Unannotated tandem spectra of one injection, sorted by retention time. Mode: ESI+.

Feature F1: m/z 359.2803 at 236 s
105.032 ... 72,
105.073 ... 9,
123.079 ... 11,
145.054 ... 9,
149.095 ... 8,
155.107 ... 12,
159.091 ... 10,
163.074 ... 100,
164.077 ... 23,
201.124 ... 9,
317.086 ... 11,
324.105 ... 9,
327.202 ... 11,
357.135 ... 10

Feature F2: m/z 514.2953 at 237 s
111.045 ... 9,
155.068 ... 15,
173.081 ... 4,
175.050 ... 6,
217.107 ... 19,
219.076 ... 46,
261.127 ... 9,
281.113 ... 45,
282.116 ... 10,
323.169 ... 21,
324.170 ... 6,
391.147 ... 11,
497.212 ... 100,
498.215 ... 28

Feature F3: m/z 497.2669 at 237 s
107.069 ... 3,
111.045 ... 5,
127.074 ... 3,
155.070 ... 5,
173.081 ... 4,
175.049 ... 4,
217.107 ... 17,
219.077 ... 10,
261.109 ... 100,
262.112 ... 13,
263.103 ... 3,
281.115 ... 17,
323.169 ... 9,
391.149 ... 5

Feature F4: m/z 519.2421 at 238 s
105.031 ... 43,
149.095 ... 53,
161.099 ... 36,
179.001 ... 33,
225.046 ... 45,
226.056 ... 40,
227.124 ... 48,
243.060 ... 92,
283.087 ... 36,
283.148 ... 34,
301.100 ... 100,
348.125 ... 33,
427.194 ... 34,
501.267 ... 39

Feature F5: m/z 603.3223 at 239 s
189.035 ... 4,
201.139 ... 3,
258.089 ... 3,
261.111 ... 27,
262.112 ... 7,
288.192 ... 3,
327.874 ... 3,
363.214 ... 4,
365.135 ... 100,
366.138 ... 18,
382.697 ... 3,
383.102 ... 4,
539.314 ... 4,
571.313 ... 4

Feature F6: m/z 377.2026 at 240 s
105.033 ... 12,
106.040 ... 2,
160.990 ... 5,
179.002 ... 5,
191.059 ... 2,
197.011 ... 5,
237.045 ... 2,
258.101 ... 100,
259.103 ... 7,
260.100 ... 2,
277.071 ... 4,
295.086 ... 6,
296.090 ... 2,
313.097 ... 5

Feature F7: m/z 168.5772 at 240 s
91.054 ... 17,
97.028 ... 11,
97.100 ... 11,
99.043 ... 100,
101.023 ... 54,
105.034 ... 38,
107.085 ... 70,
111.043 ... 94,
113.059 ... 20,
115.004 ... 12,
115.041 ... 21,
125.096 ... 80,
135.080 ... 32,
153.091 ... 41

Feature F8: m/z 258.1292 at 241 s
105.033 ... 45,
106.035 ... 6,
107.086 ... 2,
117.089 ... 3,
160.995 ... 3,
163.075 ... 100,
164.079 ... 19,
179.000 ... 4,
221.115 ... 3,
225.148 ... 5,
239.127 ... 40,
240.130 ... 6,
241.133 ... 5,
245.106 ... 2

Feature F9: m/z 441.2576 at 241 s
109.065 ... 56,
149.030 ... 54,
155.073 ... 58,
162.080 ... 50,
163.076 ... 71,
171.104 ... 100,
193.146 ... 50,
219.139 ... 56,
244.065 ... 87,
261.114 ... 71,
279.120 ... 54,
282.135 ... 50,
397.241 ... 52,
439.216 ... 56

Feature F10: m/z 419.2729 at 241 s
109.066 ... 12,
157.083 ... 18,
175.097 ... 12,
181.048 ... 11,
189.117 ... 11,
213.110 ... 51,
227.126 ... 45,
231.123 ... 100,
245.137 ... 93,
246.143 ... 11,
261.110 ... 14,
383.205 ... 18,
401.219 ... 45,
402.221 ... 18

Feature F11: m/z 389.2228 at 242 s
111.043 ... 18,
113.060 ... 19,
125.090 ... 13,
155.069 ... 100,
173.079 ... 58,
217.106 ... 31,
236.082 ... 19,
261.131 ... 20,
262.133 ... 16,
345.153 ... 46,
346.159 ... 15,
352.216 ... 14,
371.164 ... 17,
372.212 ... 17

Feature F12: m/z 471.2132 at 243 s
149.034 ... 30,
163.025 ... 28,
171.112 ... 18,
209.093 ... 24,
213.121 ... 19,
217.157 ... 18,
235.091 ... 23,
236.077 ... 19,
239.126 ... 37,
261.111 ... 100,
262.103 ... 20,
278.222 ... 28,
343.135 ... 19,
351.159 ... 19

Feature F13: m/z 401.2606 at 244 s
99.044 ... 22,
155.067 ... 21,
157.087 ... 24,
171.102 ... 63,
179.001 ... 31,
189.111 ... 22,
213.111 ... 59,
214.119 ... 22,
217.144 ... 37,
227.127 ... 100,
245.138 ... 50,
369.226 ... 24,
387.236 ... 84,
399.314 ... 21

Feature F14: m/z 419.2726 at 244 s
97.100 ... 11,
171.100 ... 10,
213.112 ... 26,
214.113 ... 11,
217.146 ... 9,
227.125 ... 67,
231.124 ... 19,
245.139 ... 38,
302.145 ... 18,
369.222 ... 12,
383.209 ... 34,
387.238 ... 32,
401.215 ... 100,
402.221 ... 17

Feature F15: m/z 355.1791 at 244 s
91.052 ... 12,
123.118 ... 16,
161.056 ... 11,
165.101 ... 11,
190.127 ... 12,
236.082 ... 100,
238.079 ... 12,
250.115 ... 11,
258.100 ... 42,
273.063 ... 18,
302.182 ... 11,
319.231 ... 16,
337.238 ... 14,
353.236 ... 24

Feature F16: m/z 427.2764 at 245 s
123.121 ... 53,
143.105 ... 65,
161.112 ... 51,
219.139 ... 53,
250.156 ... 55,
261.109 ... 100,
295.190 ... 56,
304.669 ... 49,
311.128 ... 55,
377.273 ... 82,
393.219 ... 55,
395.271 ... 56,
425.252 ... 65,
425.704 ... 53

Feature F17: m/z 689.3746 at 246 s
129.068 ... 68,
155.070 ... 60,
231.100 ... 61,
290.185 ... 52,
368.980 ... 52,
406.233 ... 55,
423.221 ... 52,
435.212 ... 58,
561.254 ... 100,
650.312 ... 53,
655.409 ... 73,
685.898 ... 53,
686.353 ... 82,
687.353 ... 53

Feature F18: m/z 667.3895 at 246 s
111.043 ... 22,
155.069 ... 57,
173.080 ... 45,
217.107 ... 50,
261.130 ... 19,
323.167 ... 26,
389.179 ... 13,
433.208 ... 100,
434.211 ... 18,
477.235 ... 13,
561.253 ... 20,
605.274 ... 16,
649.308 ... 63,
650.310 ... 23

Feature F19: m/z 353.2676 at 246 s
100.992 ... 19,
102.062 ... 20,
155.070 ... 20,
207.141 ... 21,
214.084 ... 19,
217.154 ... 20,
236.082 ... 40,
245.081 ... 19,
289.114 ... 100,
315.200 ... 23,
322.113 ... 28,
334.238 ... 20,
351.182 ... 40,
351.215 ... 48

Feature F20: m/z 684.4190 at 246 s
111.044 ... 52,
155.070 ... 94,
173.080 ... 46,
217.106 ... 45,
323.170 ... 38,
353.229 ... 77,
389.182 ... 27,
433.206 ... 100,
434.211 ... 22,
561.254 ... 28,
605.277 ... 24,
649.306 ... 81,
650.315 ... 26,
667.320 ... 50

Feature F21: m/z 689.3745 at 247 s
155.068 ... 92,
221.120 ... 69,
345.148 ... 100,
365.144 ... 69,
433.204 ... 83,
449.169 ... 83,
450.234 ... 73,
534.327 ... 71,
541.280 ... 83,
543.234 ... 71,
561.240 ... 83,
567.597 ... 75,
624.713 ... 83,
650.322 ... 71

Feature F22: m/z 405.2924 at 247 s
125.095 ... 5,
171.101 ... 9,
189.109 ... 4,
199.130 ... 2,
217.144 ... 17,
227.126 ... 14,
228.129 ... 2,
245.137 ... 29,
246.141 ... 4,
369.226 ... 19,
370.231 ... 7,
387.237 ... 100,
388.242 ... 17,
389.244 ... 4

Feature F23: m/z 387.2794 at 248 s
125.097 ... 36,
143.104 ... 25,
171.030 ... 28,
171.103 ... 100,
172.104 ... 30,
189.113 ... 66,
199.133 ... 35,
228.126 ... 25,
229.142 ... 28,
245.070 ... 25,
245.138 ... 29,
248.185 ... 22,
367.232 ... 25,
369.226 ... 51

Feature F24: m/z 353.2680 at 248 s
109.099 ... 17,
142.076 ... 17,
199.051 ... 19,
219.102 ... 19,
227.154 ... 18,
239.148 ... 18,
250.152 ... 18,
254.156 ... 23,
274.144 ... 24,
289.112 ... 22,
302.189 ... 17,
334.219 ... 18,
351.177 ... 28,
351.212 ... 100

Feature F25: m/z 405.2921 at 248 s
107.084 ... 4,
125.096 ... 7,
143.105 ... 5,
171.100 ... 7,
217.143 ... 24,
227.125 ... 24,
245.139 ... 35,
246.140 ... 5,
293.209 ... 7,
369.227 ... 27,
370.230 ... 7,
387.236 ... 100,
388.238 ... 22,
389.241 ... 9

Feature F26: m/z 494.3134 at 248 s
113.062 ... 6,
155.066 ... 5,
229.070 ... 5,
245.137 ... 6,
259.091 ... 23,
261.107 ... 15,
262.112 ... 5,
271.159 ... 6,
291.164 ... 5,
433.206 ... 8,
459.258 ... 8,
477.232 ... 100,
478.233 ... 25,
492.268 ... 6

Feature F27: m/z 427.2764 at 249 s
111.083 ... 30,
139.111 ... 26,
153.140 ... 27,
164.040 ... 27,
181.089 ... 24,
197.111 ... 24,
201.045 ... 26,
202.081 ... 25,
219.097 ... 25,
271.150 ... 34,
282.095 ... 25,
295.156 ... 25,
425.249 ... 100,
425.304 ... 34

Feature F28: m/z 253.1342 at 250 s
105.033 ... 38,
111.085 ... 9,
117.090 ... 16,
147.117 ... 9,
149.058 ... 100,
150.062 ... 10,
158.105 ... 10,
163.075 ... 60,
187.107 ... 9,
211.104 ... 10,
215.081 ... 8,
234.117 ... 10,
235.165 ... 8,
251.127 ... 9

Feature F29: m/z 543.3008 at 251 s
107.047 ... 28,
107.092 ... 38,
161.097 ... 42,
282.199 ... 30,
305.171 ... 52,
326.691 ... 36,
337.102 ... 100,
422.686 ... 29,
425.113 ... 28,
507.503 ... 41,
509.309 ... 49,
535.243 ... 28,
537.582 ... 28,
541.305 ... 44

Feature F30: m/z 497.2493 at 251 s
183.114 ... 3,
191.136 ... 2,
201.085 ... 2,
259.095 ... 3,
261.109 ... 100,
262.110 ... 14,
285.136 ... 2,
377.154 ... 3,
377.266 ... 3,
437.178 ... 4,
443.316 ... 3,
447.281 ... 2,
462.305 ... 2,
462.331 ... 3

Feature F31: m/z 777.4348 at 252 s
129.068 ... 35,
135.081 ... 44,
195.133 ... 54,
253.120 ... 47,
261.137 ... 41,
315.137 ... 36,
417.153 ... 35,
457.944 ... 36,
541.331 ... 38,
543.247 ... 45,
564.580 ... 38,
608.657 ... 36,
640.434 ... 36,
689.299 ... 100

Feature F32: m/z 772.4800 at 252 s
111.044 ... 30,
131.085 ... 29,
133.101 ... 23,
145.100 ... 26,
155.069 ... 100,
199.097 ... 23,
261.132 ... 24,
433.204 ... 54,
477.239 ... 34,
539.266 ... 30,
560.906 ... 24,
649.296 ... 26,
755.377 ... 32,
756.883 ... 25

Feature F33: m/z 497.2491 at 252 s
109.105 ... 5,
259.092 ... 7,
260.111 ... 4,
261.109 ... 100,
262.110 ... 14,
295.149 ... 5,
337.098 ... 5,
437.181 ... 8,
438.178 ... 4,
443.274 ... 4,
444.321 ... 4,
463.280 ... 5,
495.261 ... 4,
495.297 ... 7

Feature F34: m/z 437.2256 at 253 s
133.102 ... 7,
147.082 ... 7,
148.084 ... 9,
175.114 ... 8,
235.131 ... 26,
236.133 ... 10,
317.135 ... 12,
318.135 ... 8,
377.159 ... 100,
378.160 ... 17,
379.163 ... 10,
423.230 ... 9,
435.232 ... 26,
435.268 ... 23

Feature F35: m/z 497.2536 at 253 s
117.068 ... 6,
133.101 ... 6,
165.093 ... 5,
259.094 ... 94,
260.097 ... 19,
261.109 ... 100,
262.112 ... 19,
333.166 ... 5,
437.177 ... 6,
465.272 ... 6,
494.277 ... 5,
495.228 ... 12,
495.290 ... 5,
495.343 ... 10

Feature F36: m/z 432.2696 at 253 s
149.061 ... 7,
171.100 ... 17,
189.111 ... 9,
213.112 ... 7,
227.127 ... 64,
235.132 ... 51,
245.139 ... 100,
246.143 ... 13,
295.152 ... 37,
296.153 ... 8,
397.222 ... 23,
414.233 ... 7,
415.232 ... 47,
416.233 ... 13

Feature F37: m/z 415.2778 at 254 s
125.071 ... 8,
125.096 ... 39,
126.101 ... 7,
143.108 ... 10,
171.101 ... 86,
172.105 ... 9,
189.112 ... 63,
227.127 ... 100,
228.128 ... 13,
261.108 ... 30,
262.113 ... 8,
379.252 ... 10,
397.223 ... 34,
398.223 ... 8

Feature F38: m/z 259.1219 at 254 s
105.032 ... 75,
117.071 ... 44,
124.992 ... 44,
139.071 ... 65,
163.072 ... 42,
164.082 ... 100,
199.167 ... 44,
219.177 ... 45,
223.130 ... 45,
228.066 ... 44,
245.062 ... 45,
245.103 ... 47,
257.176 ... 45,
257.243 ... 42

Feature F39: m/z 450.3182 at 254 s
101.056 ... 5,
107.085 ... 6,
125.094 ... 10,
189.114 ... 5,
227.127 ... 95,
228.127 ... 6,
245.138 ... 100,
246.143 ... 14,
397.222 ... 28,
415.232 ... 60,
416.237 ... 15,
417.240 ... 7,
433.209 ... 9,
434.209 ... 5

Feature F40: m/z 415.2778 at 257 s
125.094 ... 22,
153.093 ... 5,
171.101 ... 34,
189.111 ... 33,
209.119 ... 9,
227.127 ... 100,
228.132 ... 18,
235.134 ... 9,
245.140 ... 8,
257.137 ... 7,
261.109 ... 10,
296.110 ... 5,
397.221 ... 23,
398.226 ... 6

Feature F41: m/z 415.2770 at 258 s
125.095 ... 28,
137.062 ... 9,
171.101 ... 32,
175.112 ... 11,
189.113 ... 32,
191.068 ... 11,
213.116 ... 12,
223.135 ... 12,
227.127 ... 100,
235.131 ... 14,
239.160 ... 10,
261.110 ... 21,
397.223 ... 39,
413.210 ... 11

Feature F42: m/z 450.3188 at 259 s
97.102 ... 9,
107.086 ... 11,
116.061 ... 10,
125.097 ... 10,
227.127 ... 66,
228.128 ... 18,
239.093 ... 20,
245.136 ... 61,
259.160 ... 9,
397.222 ... 34,
415.232 ... 100,
416.235 ... 21,
433.205 ... 25,
448.241 ... 11

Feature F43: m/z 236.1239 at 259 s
105.033 ... 62,
111.044 ... 11,
117.090 ... 9,
123.076 ... 6,
163.076 ... 100,
177.088 ... 6,
203.140 ... 5,
213.919 ... 6,
217.105 ... 15,
218.109 ... 7,
224.066 ... 7,
226.107 ... 5,
227.085 ... 6,
234.081 ... 16

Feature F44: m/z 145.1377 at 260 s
103.075 ... 99,
104.081 ... 42,
109.102 ... 100,
110.108 ... 35,
115.071 ... 83,
117.073 ... 33,
117.091 ... 80,
118.090 ... 36,
119.093 ... 35,
122.020 ... 65,
126.103 ... 33,
128.112 ... 36,
130.073 ... 38,
142.969 ... 33

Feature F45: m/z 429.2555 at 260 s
124.082 ... 45,
131.046 ... 47,
199.132 ... 44,
205.049 ... 65,
229.148 ... 65,
260.117 ... 63,
261.105 ... 100,
275.136 ... 47,
290.166 ... 44,
393.225 ... 61,
393.277 ... 52,
395.241 ... 53,
427.236 ... 56,
427.265 ... 63

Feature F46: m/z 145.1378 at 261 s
97.065 ... 14,
97.990 ... 11,
99.081 ... 12,
103.075 ... 100,
104.077 ... 12,
109.102 ... 76,
110.102 ... 12,
115.076 ... 38,
117.090 ... 79,
118.095 ... 26,
122.016 ... 12,
125.096 ... 12,
127.113 ... 11,
132.828 ... 14

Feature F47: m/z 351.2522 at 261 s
95.087 ... 22,
121.102 ... 23,
127.077 ... 25,
129.068 ... 22,
140.144 ... 28,
148.082 ... 29,
185.117 ... 23,
196.162 ... 25,
221.091 ... 22,
294.020 ... 27,
301.188 ... 22,
309.064 ... 22,
339.096 ... 27,
349.202 ... 100

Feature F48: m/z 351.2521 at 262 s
133.099 ... 86,
143.002 ... 65,
145.104 ... 54,
155.043 ... 63,
207.006 ... 58,
231.133 ... 58,
245.143 ... 54,
274.085 ... 60,
294.163 ... 60,
307.058 ... 54,
346.044 ... 63,
348.114 ... 70,
349.194 ... 98,
349.239 ... 100

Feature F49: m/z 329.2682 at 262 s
105.033 ... 36,
107.086 ... 14,
125.093 ... 17,
139.112 ... 33,
149.059 ... 72,
155.107 ... 34,
157.124 ... 61,
173.118 ... 24,
275.198 ... 33,
277.221 ... 14,
293.212 ... 100,
294.214 ... 32,
311.223 ... 17,
312.221 ... 15

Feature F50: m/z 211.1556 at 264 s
95.050 ... 11,
105.035 ... 23,
133.098 ... 8,
142.076 ... 8,
147.115 ... 11,
149.058 ... 100,
151.112 ... 13,
157.102 ... 13,
163.073 ... 10,
175.113 ... 16,
184.096 ... 8,
193.121 ... 47,
194.127 ... 10,
209.152 ... 24

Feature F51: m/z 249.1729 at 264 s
154.084 ... 20,
163.010 ... 16,
165.132 ... 22,
169.120 ... 17,
178.076 ... 21,
181.960 ... 15,
184.095 ... 16,
191.099 ... 17,
206.072 ... 16,
209.108 ... 18,
226.122 ... 14,
247.084 ... 14,
247.131 ... 100

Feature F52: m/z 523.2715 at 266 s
117.068 ... 53,
129.068 ... 44,
145.100 ... 49,
191.083 ... 33,
248.912 ... 35,
310.177 ... 36,
337.099 ... 41,
361.185 ... 36,
365.140 ... 41,
369.908 ... 35,
385.218 ... 36,
463.189 ... 100,
521.262 ... 67,
521.329 ... 83

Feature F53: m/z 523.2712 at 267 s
105.069 ... 19,
143.109 ... 20,
261.110 ... 64,
262.108 ... 25,
363.258 ... 29,
383.199 ... 22,
417.263 ... 21,
421.242 ... 23,
463.200 ... 24,
467.253 ... 21,
504.330 ... 22,
519.260 ... 23,
520.340 ... 33,
521.338 ... 100

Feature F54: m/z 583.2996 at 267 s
133.060 ... 36,
267.155 ... 38,
321.162 ... 46,
337.106 ... 35,
343.157 ... 47,
365.132 ... 70,
366.138 ... 71,
455.263 ... 33,
463.195 ... 32,
523.213 ... 57,
580.348 ... 33,
581.214 ... 38,
581.296 ... 39,
581.360 ... 100

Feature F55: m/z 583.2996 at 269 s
128.059 ... 41,
267.153 ... 59,
293.127 ... 40,
365.136 ... 57,
366.141 ... 42,
524.223 ... 35,
533.304 ... 33,
549.309 ... 45,
566.300 ... 38,
567.336 ... 35,
579.343 ... 36,
580.349 ... 82,
581.285 ... 34,
581.363 ... 100

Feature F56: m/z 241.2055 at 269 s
91.054 ... 12,
105.004 ... 8,
105.033 ... 87,
105.066 ... 9,
106.036 ... 15,
125.093 ... 11,
145.075 ... 8,
162.062 ... 9,
163.075 ... 100,
164.078 ... 32,
165.080 ... 8,
178.081 ... 8,
210.131 ... 9,
239.088 ... 19

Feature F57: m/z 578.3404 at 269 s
128.060 ... 21,
143.086 ... 16,
201.126 ... 33,
261.108 ... 42,
261.144 ... 25,
262.112 ... 19,
321.166 ... 30,
337.104 ... 100,
338.107 ... 40,
365.137 ... 27,
366.134 ... 25,
381.185 ... 24,
441.211 ... 94,
442.219 ... 17

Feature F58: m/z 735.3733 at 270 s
319.188 ... 60,
328.209 ... 55,
350.213 ... 52,
365.135 ... 59,
391.211 ... 53,
407.279 ... 69,
425.252 ... 52,
490.277 ... 55,
493.050 ... 52,
596.373 ... 52,
691.305 ... 67,
692.296 ... 52,
715.310 ... 100,
733.462 ... 76

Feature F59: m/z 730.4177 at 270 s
111.045 ... 20,
123.077 ... 16,
155.070 ... 36,
157.099 ... 17,
173.081 ... 22,
219.075 ... 41,
227.064 ... 15,
263.101 ... 24,
281.105 ... 17,
433.207 ... 20,
497.209 ... 17,
539.260 ... 13,
713.313 ... 100,
714.320 ... 28

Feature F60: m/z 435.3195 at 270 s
169.102 ... 19,
187.140 ... 17,
193.086 ... 17,
207.100 ... 18,
227.129 ... 34,
237.165 ... 21,
245.140 ... 24,
247.130 ... 16,
263.167 ... 18,
299.144 ... 18,
332.163 ... 18,
416.247 ... 18,
417.216 ... 19,
433.259 ... 100

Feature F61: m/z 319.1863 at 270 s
105.034 ... 74,
125.132 ... 56,
141.094 ... 65,
147.077 ... 53,
149.061 ... 56,
153.095 ... 56,
160.131 ... 58,
189.065 ... 58,
203.188 ... 56,
233.068 ... 72,
235.112 ... 63,
240.083 ... 63,
317.177 ... 100,
319.188 ... 95

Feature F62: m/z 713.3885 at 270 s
105.067 ... 41,
111.044 ... 47,
123.072 ... 31,
155.071 ... 43,
201.066 ... 31,
219.075 ... 100,
250.159 ... 28,
263.100 ... 30,
281.115 ... 42,
365.135 ... 35,
387.169 ... 30,
391.156 ... 31,
433.206 ... 52,
434.205 ... 31

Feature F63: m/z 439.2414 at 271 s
143.083 ... 45,
179.115 ... 43,
181.089 ... 43,
199.004 ... 48,
210.069 ... 43,
254.124 ... 50,
261.157 ... 46,
343.146 ... 45,
389.224 ... 52,
421.268 ... 54,
436.280 ... 75,
437.217 ... 70,
437.249 ... 68,
437.285 ... 100

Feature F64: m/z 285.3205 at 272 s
109.101 ... 6,
125.096 ... 4,
136.121 ... 3,
167.109 ... 3,
177.128 ... 3,
189.090 ... 4,
193.066 ... 5,
217.089 ... 4,
226.139 ... 4,
240.231 ... 100,
241.236 ... 14,
245.106 ... 4,
245.168 ... 4,
275.116 ... 4

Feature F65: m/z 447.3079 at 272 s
105.034 ... 44,
149.023 ... 53,
149.059 ... 100,
150.062 ... 18,
193.086 ... 41,
227.127 ... 49,
237.068 ... 17,
241.142 ... 52,
245.137 ... 43,
259.153 ... 43,
260.154 ... 17,
411.240 ... 32,
429.247 ... 76,
430.250 ... 31

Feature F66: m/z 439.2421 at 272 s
129.056 ... 57,
131.088 ... 59,
133.103 ... 76,
139.075 ... 61,
192.092 ... 59,
208.140 ... 57,
217.124 ... 63,
219.144 ... 80,
225.109 ... 100,
236.132 ... 80,
294.125 ... 63,
425.250 ... 78,
437.206 ... 61,
437.253 ... 83

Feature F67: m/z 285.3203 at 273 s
106.088 ... 13,
115.068 ... 7,
120.089 ... 7,
121.106 ... 6,
145.102 ... 7,
161.028 ... 7,
170.078 ... 7,
178.071 ... 7,
183.066 ... 7,
215.178 ... 8,
221.198 ... 7,
240.231 ... 100,
241.234 ... 25,
242.228 ... 7

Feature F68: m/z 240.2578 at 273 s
105.032 ... 45,
106.036 ... 11,
109.103 ... 9,
163.074 ... 100,
164.081 ... 20,
165.158 ... 5,
183.174 ... 9,
184.181 ... 5,
189.084 ... 5,
190.040 ... 4,
210.121 ... 5,
219.089 ... 5,
220.135 ... 4,
227.118 ... 5

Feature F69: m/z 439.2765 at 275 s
95.050 ... 45,
133.069 ... 60,
161.094 ... 45,
172.120 ... 45,
227.137 ... 45,
235.134 ... 65,
253.171 ... 56,
268.134 ... 49,
269.111 ... 47,
293.134 ... 51,
334.110 ... 45,
334.732 ... 45,
436.271 ... 93,
437.258 ... 100

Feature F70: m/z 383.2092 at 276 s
105.034 ... 18,
121.027 ... 16,
121.101 ... 20,
130.064 ... 18,
133.028 ... 19,
139.111 ... 18,
196.134 ... 17,
209.145 ... 18,
228.114 ... 18,
243.152 ... 17,
259.221 ... 17,
298.159 ... 20,
323.142 ... 100,
324.145 ... 29

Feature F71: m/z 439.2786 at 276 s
95.050 ... 68,
141.064 ... 59,
187.151 ... 63,
191.099 ... 63,
197.073 ... 61,
211.067 ... 78,
217.104 ... 80,
227.124 ... 71,
269.144 ... 61,
381.196 ... 66,
423.241 ... 100,
431.218 ... 63,
437.221 ... 71,
437.277 ... 83

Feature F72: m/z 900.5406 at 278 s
105.069 ... 66,
151.078 ... 85,
155.071 ... 100,
161.094 ... 76,
190.105 ... 66,
207.112 ... 63,
217.104 ... 78,
593.000 ... 66,
617.583 ... 73,
649.303 ... 63,
746.292 ... 81,
865.183 ... 68,
866.422 ... 83,
883.406 ... 76

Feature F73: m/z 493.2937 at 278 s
107.084 ... 45,
109.093 ... 41,
145.104 ... 50,
203.109 ... 71,
243.177 ... 47,
249.097 ... 50,
266.100 ... 57,
275.113 ... 48,
283.165 ... 47,
285.139 ... 48,
291.197 ... 52,
453.191 ... 45,
454.220 ... 43,
491.253 ... 100

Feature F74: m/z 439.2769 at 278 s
148.070 ... 52,
149.066 ... 68,
154.123 ... 60,
211.102 ... 56,
218.004 ... 54,
233.078 ... 62,
251.141 ... 66,
264.151 ... 54,
335.693 ... 70,
341.682 ... 58,
389.265 ... 60,
421.342 ... 82,
436.259 ... 56,
437.202 ... 100

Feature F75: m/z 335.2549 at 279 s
105.067 ... 23,
107.084 ... 31,
109.103 ... 27,
125.132 ... 23,
149.058 ... 100,
150.063 ... 43,
167.112 ... 23,
182.986 ... 23,
187.110 ... 22,
211.097 ... 38,
227.163 ... 22,
279.154 ... 22,
333.207 ... 74,
333.320 ... 26

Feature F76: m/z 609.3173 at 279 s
128.065 ... 63,
129.069 ... 68,
147.087 ... 61,
183.145 ... 63,
195.033 ... 61,
261.106 ... 61,
267.156 ... 100,
277.148 ... 68,
293.175 ... 63,
307.188 ... 76,
365.134 ... 100,
427.260 ... 61,
453.259 ... 76,
607.251 ... 61

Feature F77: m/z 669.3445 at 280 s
105.071 ... 69,
107.082 ... 47,
111.049 ... 41,
131.088 ... 77,
133.104 ... 41,
141.070 ... 58,
281.051 ... 42,
337.212 ... 42,
353.193 ... 100,
355.195 ... 50,
383.744 ... 44,
414.134 ... 47,
437.825 ... 53,
536.656 ... 45

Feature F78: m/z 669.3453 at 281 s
101.060 ... 57,
105.034 ... 55,
111.085 ... 61,
119.085 ... 51,
141.070 ... 61,
143.084 ... 98,
154.074 ... 90,
227.141 ... 100,
358.278 ... 61,
365.149 ... 69,
462.718 ... 59,
499.284 ... 53,
580.278 ... 51,
666.440 ... 80

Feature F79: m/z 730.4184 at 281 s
111.044 ... 21,
155.070 ... 41,
173.080 ... 19,
217.107 ... 8,
219.077 ... 40,
220.078 ... 10,
261.132 ... 8,
281.117 ... 11,
433.207 ... 21,
497.208 ... 10,
607.250 ... 10,
713.313 ... 100,
714.316 ... 27,
715.322 ... 8

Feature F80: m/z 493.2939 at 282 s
137.095 ... 84,
151.111 ... 100,
164.091 ... 58,
174.103 ... 53,
198.094 ... 53,
205.118 ... 56,
223.133 ... 64,
224.073 ... 56,
225.145 ... 56,
253.113 ... 62,
293.211 ... 80,
461.290 ... 69,
475.238 ... 67,
475.312 ... 80

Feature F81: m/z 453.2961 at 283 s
105.075 ... 58,
119.086 ... 100,
130.089 ... 58,
143.143 ... 58,
189.082 ... 58,
209.120 ... 60,
217.087 ... 58,
227.128 ... 69,
239.087 ... 58,
265.144 ... 82,
293.138 ... 69,
421.257 ... 96,
451.231 ... 78,
451.261 ... 98

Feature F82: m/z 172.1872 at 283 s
102.094 ... 100,
105.030 ... 43,
108.964 ... 49,
110.949 ... 51,
116.104 ... 70,
123.119 ... 40,
125.128 ... 40,
130.025 ... 62,
133.101 ... 47,
148.976 ... 43,
150.009 ... 83,
155.075 ... 85,
161.093 ... 53,
170.086 ... 51

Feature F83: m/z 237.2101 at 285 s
105.033 ... 42,
105.069 ... 20,
127.109 ... 15,
139.116 ... 9,
151.109 ... 14,
159.117 ... 9,
163.074 ... 100,
170.068 ... 8,
172.055 ... 10,
183.147 ... 8,
195.119 ... 9,
201.168 ... 8,
213.092 ... 9,
234.105 ... 9

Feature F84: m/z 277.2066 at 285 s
108.076 ... 58,
121.102 ... 100,
122.885 ... 65,
123.079 ... 53,
147.123 ... 65,
157.051 ... 72,
175.106 ... 60,
179.110 ... 58,
189.046 ... 55,
201.164 ... 60,
221.115 ... 60,
231.169 ... 58,
241.138 ... 58,
257.256 ... 67

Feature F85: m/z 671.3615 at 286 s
119.082 ... 15,
127.124 ... 9,
131.081 ... 16,
163.072 ... 12,
169.104 ... 8,
218.113 ... 8,
261.104 ... 11,
343.155 ... 15,
401.219 ... 15,
419.471 ... 8,
466.274 ... 12,
651.318 ... 22,
668.337 ... 20,
669.272 ... 100

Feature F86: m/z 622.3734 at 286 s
111.043 ... 28,
127.075 ... 10,
155.069 ... 51,
173.081 ... 16,
217.107 ... 8,
251.083 ... 8,
269.141 ... 5,
383.164 ... 7,
605.281 ... 100,
605.384 ... 10,
606.283 ... 30,
607.285 ... 7,
619.317 ... 7,
620.288 ... 8

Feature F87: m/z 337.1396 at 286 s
105.030 ... 29,
105.071 ... 32,
155.129 ... 38,
167.061 ... 29,
181.084 ... 27,
183.134 ... 27,
187.151 ... 31,
190.791 ... 32,
211.128 ... 28,
261.154 ... 29,
289.215 ... 28,
314.129 ... 83,
335.175 ... 42,
335.217 ... 100

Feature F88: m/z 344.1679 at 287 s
105.033 ... 25,
145.016 ... 19,
155.069 ... 100,
163.027 ... 17,
163.074 ... 61,
164.076 ... 16,
181.035 ... 11,
181.061 ... 16,
251.080 ... 91,
255.052 ... 18,
261.137 ... 8,
273.062 ... 50,
291.075 ... 8,
299.079 ... 8

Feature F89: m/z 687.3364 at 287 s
107.049 ... 80,
116.064 ... 47,
160.996 ... 69,
236.040 ... 51,
259.131 ... 49,
288.045 ... 63,
292.161 ... 47,
361.113 ... 49,
491.304 ... 78,
549.154 ... 49,
649.359 ... 49,
669.394 ... 55,
671.367 ... 51,
685.344 ... 100

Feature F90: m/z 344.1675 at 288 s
105.033 ... 46,
106.037 ... 7,
145.018 ... 10,
155.069 ... 34,
163.027 ... 14,
163.074 ... 100,
164.078 ... 16,
207.055 ... 7,
231.070 ... 6,
251.079 ... 59,
252.082 ... 8,
255.052 ... 11,
273.063 ... 15,
291.073 ... 14

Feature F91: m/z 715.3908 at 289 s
167.091 ... 40,
177.056 ... 42,
187.143 ... 54,
217.120 ... 46,
227.124 ... 100,
288.288 ... 68,
338.101 ... 62,
360.237 ... 40,
371.198 ... 40,
458.242 ... 42,
680.131 ... 42,
699.377 ... 49,
711.367 ... 58,
712.370 ... 85

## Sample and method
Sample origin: Homo sapiens
Instrument: maXis
Study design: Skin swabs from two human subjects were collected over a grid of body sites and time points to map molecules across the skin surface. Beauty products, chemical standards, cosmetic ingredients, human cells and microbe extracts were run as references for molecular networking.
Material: skin swab
Data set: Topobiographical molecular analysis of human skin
